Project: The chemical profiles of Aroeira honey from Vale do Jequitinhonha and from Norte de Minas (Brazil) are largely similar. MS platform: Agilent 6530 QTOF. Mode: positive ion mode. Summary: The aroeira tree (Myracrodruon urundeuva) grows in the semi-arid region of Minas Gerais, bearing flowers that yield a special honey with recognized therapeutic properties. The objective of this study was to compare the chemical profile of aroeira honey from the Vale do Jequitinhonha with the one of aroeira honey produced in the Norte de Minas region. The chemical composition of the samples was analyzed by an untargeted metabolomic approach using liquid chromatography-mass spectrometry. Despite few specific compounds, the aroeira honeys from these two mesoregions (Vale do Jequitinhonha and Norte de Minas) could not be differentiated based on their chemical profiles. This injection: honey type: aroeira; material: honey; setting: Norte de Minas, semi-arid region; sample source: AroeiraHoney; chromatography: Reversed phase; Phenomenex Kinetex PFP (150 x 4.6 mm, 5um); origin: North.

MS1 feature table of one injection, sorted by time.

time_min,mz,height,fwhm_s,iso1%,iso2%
9.38,153.029,2.7e3,4,-,-
9.38,421.022,2.0e3,4,-,-
9.38,385.051,2.0e3,3,-,-
9.38,275.996,1.9e3,5,-,-
9.38,244.044,1.8e3,4,-,-
9.38,105.044,1.5e3,4,-,-
9.38,427.038,1.5e3,2,-,-
9.38,316.976,1.5e3,5,-,-
9.38,139.075,1.4e3,17,-,-
9.38,175.008,1.4e3,5,-,-
9.38,204.011,1.4e3,6,-,-
9.38,313.176,1.3e3,20,-,-
9.38,335.099,1.3e3,14,-,-
9.38,108.056,1.2e3,5,-,-
9.38,123.046,1.2e3,7,-,-
9.38,305.148,1.2e3,3,-,-
9.38,379.101,2.9e3,4,-,-
9.38,251.017,2.7e3,5,-,-
9.38,347.123,2.0e3,11,-,-
9.38,177.994,1.3e3,6,-,-
9.38,399.125,1.3e3,9,-,-
9.38,163.976,1.1e3,4,-,-
9.38,395.075,1.1e3,4,-,-
9.38,264.125,1.1e3,5,-,-
9.38,215.080,9.9e2,4,-,-
9.39,147.984,2.2e3,5,-,-
9.39,359.132,1.6e3,4,-,-
9.39,132.081,1.0e3,6,-,-
9.40,289.128,1.2e3,4,-,-
9.40,137.060,1.1e3,4,-,-
9.41,229.096,1.8e3,3,-,-
9.41,110.070,1.8e3,4,-,-
9.41,275.138,1.4e3,5,-,-
9.41,450.234,1.1e3,8,-,-
9.41,250.086,1.0e3,11,-,-
9.42,273.123,4.1e3,6,29,-
9.42,371.227,3.3e3,5,-,-
9.42,317.156,1.6e3,6,-,-
9.42,419.317,1.1e3,20,-,-
9.42,121.101,1.1e3,8,-,-
9.42,263.125,1.1e3,3,-,-
9.42,136.076,9.8e2,8,-,-
9.43,388.256,2.2e3,3,-,-
9.43,463.171,1.9e3,9,-,-
9.43,111.090,1.2e3,6,-,-
9.43,134.893,1.1e3,17,-,-
9.43,134.942,9.8e2,5,-,-
9.43,297.239,2.5e3,14,-,-
9.43,349.099,1.4e3,14,-,-
9.43,124.038,1.1e3,9,-,-
9.43,289.125,1.1e3,15,-,-
9.43,399.129,9.6e2,6,-,-
9.44,303.137,2.2e3,14,-,-
9.44,315.151,2.0e3,4,-,-
9.44,289.159,1.3e3,7,-,-
9.44,174.056,1.1e3,9,-,-
9.44,345.217,1.0e3,4,-,-
9.44,109.071,1.0e3,5,-,-
9.45,273.184,1.6e3,27,-,-
9.45,183.093,1.3e3,6,-,-
9.45,261.125,1.2e3,8,-,-
9.46,129.102,1.9e3,10,-,-
9.46,270.093,1.5e3,5,-,-
9.47,245.135,1.4e3,9,-,-
9.47,341.266,1.0e3,14,-,-
9.47,313.180,9.8e2,5,-,-
9.48,161.061,3.0e3,28,-,-
9.48,334.109,2.7e3,35,-,-
9.48,123.099,2.4e3,46,-,-
9.48,485.161,1.2e3,3,-,-
9.48,209.115,2.2e3,5,-,-
9.48,269.128,1.8e3,3,-,-
9.48,166.087,1.3e3,5,-,-
9.48,197.012,1.2e3,4,-,-
9.48,176.069,1.2e3,6,-,-
9.48,119.087,1.0e3,15,-,-
9.48,201.121,1.0e3,8,-,-
9.49,185.108,3.8e3,5,-,-
9.49,335.159,1.4e3,6,-,-
9.49,149.098,1.3e3,4,-,-
9.49,292.166,1.2e3,4,-,-
9.49,425.157,1.1e3,4,-,-
9.50,407.187,2.8e3,4,-,-
9.50,216.126,1.3e3,27,-,-
9.50,137.964,1.0e3,12,-,-
9.51,267.119,1.7e3,7,-,-
9.51,158.060,1.3e3,6,-,-
9.51,105.034,1.3e3,5,-,-
9.51,207.141,1.2e3,4,-,-
9.53,188.071,2.6e3,5,-,-
9.53,373.156,1.4e3,4,-,-
9.53,257.132,1.1e3,7,-,-
9.54,118.919,3.1e3,56,-,-
9.54,148.039,1.2e3,13,-,-
9.54,402.355,1.0e3,9,-,-
9.54,337.090,2.3e3,6,-,-
9.54,128.072,1.5e3,5,-,-
9.54,152.981,1.0e3,23,-,-
9.55,274.120,3.0e3,5,-,-
9.55,203.081,1.0e3,6,-,-
9.55,311.111,9.8e2,5,-,-
9.56,200.165,1.7e3,3,-,-
9.57,473.192,3.7e3,7,35,-
9.57,240.942,2.2e3,6,-,-
9.57,267.062,1.9e3,8,-,-
9.57,392.293,9.6e2,2,-,-
9.58,347.128,2.6e3,3,-,-
9.58,217.102,1.2e3,7,-,-
9.58,136.074,1.2e3,5,-,-
9.59,109.065,3.8e3,5,-,-
9.59,120.045,2.2e3,5,-,-
9.59,371.168,1.7e3,4,28,-
9.59,172.040,1.5e3,6,-,-
9.59,421.169,1.3e3,7,-,-
9.59,315.157,1.3e3,9,-,-
9.59,313.119,1.3e3,20,-,-
9.59,162.056,1.2e3,6,-,-
9.59,273.123,1.2e3,4,-,-
9.59,126.949,1.0e3,17,-,-
9.59,116.050,1.7e3,5,-,-
9.59,265.135,1.4e3,6,-,-
9.60,303.136,2.5e3,10,19,-
9.60,133.064,1.1e3,19,-,-
9.60,209.077,1.0e3,11,-,-
9.60,349.139,9.7e2,7,-,-
9.61,123.081,2.1e3,17,-,-
9.62,173.108,3.1e3,5,-,-
9.62,159.091,1.8e3,4,-,-
9.62,167.034,1.5e3,21,-,-
9.62,349.096,1.4e3,7,-,-
9.62,128.048,1.2e3,3,-,-
9.62,348.128,1.0e3,7,-,-
9.62,122.055,1.0e3,4,-,-
9.62,427.185,9.8e2,7,-,-
9.62,145.122,9.6e2,7,-,-
9.63,360.135,2.0e3,5,-,-
9.63,260.093,1.6e3,5,-,-
9.63,361.131,1.6e3,4,-,-
9.63,207.032,1.0e3,25,-,-
9.64,319.173,2.4e3,5,-,-
9.64,394.139,1.6e3,5,-,-
9.65,367.069,1.2e3,13,-,-
9.65,258.113,1.1e3,6,-,-
9.65,261.123,1.0e3,2,-,-
9.65,441.298,9.8e2,15,-,-
9.65,143.069,1.5e3,7,-,-
9.66,325.273,1.3e3,5,-,-
9.67,307.115,2.6e3,5,-,-
9.67,166.086,2.0e3,4,-,-
9.67,276.182,1.5e3,6,-,-
9.67,285.122,1.1e3,7,-,-
9.67,361.118,1.1e3,3,-,-
9.68,113.059,1.3e3,8,-,-
9.69,122.065,1.2e3,4,-,-
9.70,195.065,3.6e3,4,-,-
9.70,334.223,3.4e3,4,26,-
9.70,317.156,2.1e3,3,-,-
9.70,331.129,2.1e3,14,-,-
9.70,337.093,1.5e3,6,-,-
9.70,158.097,1.4e3,9,-,-
9.70,367.131,1.4e3,8,-,-
9.70,155.108,1.3e3,4,-,-
9.70,273.093,1.1e3,3,-,-
9.70,137.966,1.1e3,7,-,-
9.70,110.068,1.0e3,5,-,-
9.70,181.077,3.6e3,3,-,-
9.70,137.097,2.1e3,4,-,-
9.70,287.109,1.2e3,6,-,-
9.70,126.092,9.7e2,3,-,-
9.71,267.114,2.7e3,9,-,-
9.71,350.257,1.3e3,4,-,-
9.72,153.137,9.7e2,23,-,-
9.74,315.147,3.7e3,3,-,-
9.74,149.058,2.6e3,12,-,-
9.74,263.119,1.3e3,6,-,-
9.74,151.030,1.0e3,6,-,-
9.75,123.044,2.1e3,5,-,-
9.75,261.125,1.4e3,6,-,-
9.75,273.181,1.3e3,4,-,-
9.75,399.125,1.3e3,20,-,-
9.75,138.965,1.1e3,4,-,-
9.75,273.219,1.1e3,11,-,-
9.75,349.100,1.6e3,12,-,-
9.75,111.046,1.1e3,11,-,-
9.76,209.115,3.4e3,5,-,-
9.76,271.087,2.1e3,4,-,-
9.77,284.112,2.7e3,30,-,-
9.77,345.151,2.2e3,5,-,-
9.77,109.029,1.5e3,7,-,-
9.77,371.125,1.3e3,4,-,-
9.77,151.113,1.1e3,9,-,-
9.78,253.104,3.1e3,5,-,-
9.78,313.175,1.2e3,4,-,-
9.78,365.108,1.1e3,10,-,-
9.78,363.198,1.1e3,6,-,-
9.78,134.892,9.8e2,5,-,-
9.79,186.149,1.6e3,10,-,-
9.79,171.055,1.4e3,5,-,-
9.79,533.221,1.1e3,5,-,-
9.81,432.282,2.3e3,4,33,-
